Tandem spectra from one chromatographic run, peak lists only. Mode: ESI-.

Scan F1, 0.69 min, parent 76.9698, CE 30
59.969   999
76.971   358

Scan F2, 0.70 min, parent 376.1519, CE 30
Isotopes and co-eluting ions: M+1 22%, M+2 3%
126.056   999
161.070   13

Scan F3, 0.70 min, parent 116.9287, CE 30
99.927   999

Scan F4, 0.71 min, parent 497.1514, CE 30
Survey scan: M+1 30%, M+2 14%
308.086   999
294.072   672
153.042   94
235.074   71
239.030   66
249.091   59
253.043   54
183.040   38
192.031   36
224.058   34
191.043   33
293.148   31
41.999   30
213.026   30

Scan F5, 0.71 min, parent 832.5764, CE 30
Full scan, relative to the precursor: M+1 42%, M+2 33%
832.578   999
782.602   76
744.480   74
800.561   66
758.583   61
758.550   46
758.615   43
800.535   38
780.603   36
301.215   25
796.640   23
711.531   21
814.621   20
770.595   18

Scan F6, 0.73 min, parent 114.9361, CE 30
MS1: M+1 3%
97.933   999
114.936   171
43.021   105
97.961   53

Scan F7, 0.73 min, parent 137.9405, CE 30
111.938   999
41.999   183
94.038   132
108.020   78
45.990   47
64.021   31
65.043   27
92.027   19
110.032   12

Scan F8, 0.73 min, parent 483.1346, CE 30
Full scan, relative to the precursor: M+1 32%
294.074   999
239.030   121
235.071   115
166.049   46
153.043   44
152.037   42
150.055   39
149.033   34
183.042   30
42.000   26
224.060   25
192.033   22
166.057   22
255.227   21

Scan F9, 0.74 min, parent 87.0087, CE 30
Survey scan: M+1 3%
41.005   999

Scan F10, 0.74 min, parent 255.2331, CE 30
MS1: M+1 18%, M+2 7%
255.229   999
65.999   23
41.999   23
237.224   21
120.006   17
99.027   10
153.025   8
113.042   7
98.021   7
57.980   5

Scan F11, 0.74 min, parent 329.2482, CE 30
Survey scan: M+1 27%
167.033   999
126.058   754
41.999   457
283.261   452
153.030   416
59.016   258
88.010   252
203.007   192
255.234   107
138.048   79

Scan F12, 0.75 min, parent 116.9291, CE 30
99.927   999
116.932   32

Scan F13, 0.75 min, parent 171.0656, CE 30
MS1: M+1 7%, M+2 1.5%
79.957   999
42.000   175
59.012   138
67.019   123
125.005   101
107.046   93

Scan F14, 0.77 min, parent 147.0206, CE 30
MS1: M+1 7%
61.991   999
50.004   104
41.999   95
76.020   85

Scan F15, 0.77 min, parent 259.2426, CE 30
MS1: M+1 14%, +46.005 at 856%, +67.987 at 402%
59.016   999
66.001   880
156.035   271
96.959   213
41.999   211

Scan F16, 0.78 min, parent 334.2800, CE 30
334.275   999
331.265   511
59.016   129
165.090   123
41.999   105
80.969   54
61.989   38
153.019   30

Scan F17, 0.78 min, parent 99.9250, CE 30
41.999   999
99.927   617

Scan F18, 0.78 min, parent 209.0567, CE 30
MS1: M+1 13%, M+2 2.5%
41.999   999
137.011   36
136.003   14
135.019   13

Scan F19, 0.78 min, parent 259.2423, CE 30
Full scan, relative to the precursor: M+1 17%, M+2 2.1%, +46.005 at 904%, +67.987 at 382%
78.922   999
45.035   566
98.955   280

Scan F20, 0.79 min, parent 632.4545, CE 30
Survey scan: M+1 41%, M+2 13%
632.456   999

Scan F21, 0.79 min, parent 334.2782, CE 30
334.281   999
331.256   616
205.126   65
165.094   43
42.000   37
167.028   29
165.086   14
125.002   13
80.920   10

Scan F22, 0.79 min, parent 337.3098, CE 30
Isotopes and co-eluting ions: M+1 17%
337.306   999
112.039   154
65.997   68
135.945   62
87.008   49
126.056   40
207.042   25
187.045   24
129.045   20
80.919   12
157.041   11

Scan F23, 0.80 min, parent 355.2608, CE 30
310.051   999
112.044   901
197.072   133
197.060   133
138.015   111
78.918   84

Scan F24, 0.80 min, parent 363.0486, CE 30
303.234   999
79.958   724
78.917   621
262.010   489
80.965   340
126.055   339
180.030   284
166.054   253
112.002   224
61.990   166
281.250   152
136.006   123
127.059   119
149.028   111

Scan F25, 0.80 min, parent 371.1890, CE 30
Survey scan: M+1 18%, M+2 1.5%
371.189   999
183.014   19
253.217   14
124.040   14
211.057   13
164.039   11
127.059   10
218.044   9
78.919   7
311.315   6
96.007   5

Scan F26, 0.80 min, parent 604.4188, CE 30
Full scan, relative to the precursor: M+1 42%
604.425   999
224.026   12
348.174   9

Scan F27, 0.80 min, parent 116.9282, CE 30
99.927   999
116.929   20

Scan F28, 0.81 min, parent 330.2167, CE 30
59.011   999
284.270   797
312.246   627
286.257   600
78.921   525
133.079   273
131.041   271
258.128   190
80.917   160
96.954   116
65.997   96

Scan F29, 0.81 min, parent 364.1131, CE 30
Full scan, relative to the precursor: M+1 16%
122.026   999
112.042   504
177.067   418
149.039   353
331.267   340
82.032   277
215.046   249
80.916   229
195.073   225
61.988   187
178.053   181
66.001   173
103.032   173
161.040   162

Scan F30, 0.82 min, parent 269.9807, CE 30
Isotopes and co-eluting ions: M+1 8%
80.917   999

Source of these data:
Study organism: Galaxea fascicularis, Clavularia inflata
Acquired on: ABI Sciex 6600 TripleTOF
Treatment: control (27 °C)
Material: whole coral holobiont
Method: HILIC, negative mode
Time: 72 h
Run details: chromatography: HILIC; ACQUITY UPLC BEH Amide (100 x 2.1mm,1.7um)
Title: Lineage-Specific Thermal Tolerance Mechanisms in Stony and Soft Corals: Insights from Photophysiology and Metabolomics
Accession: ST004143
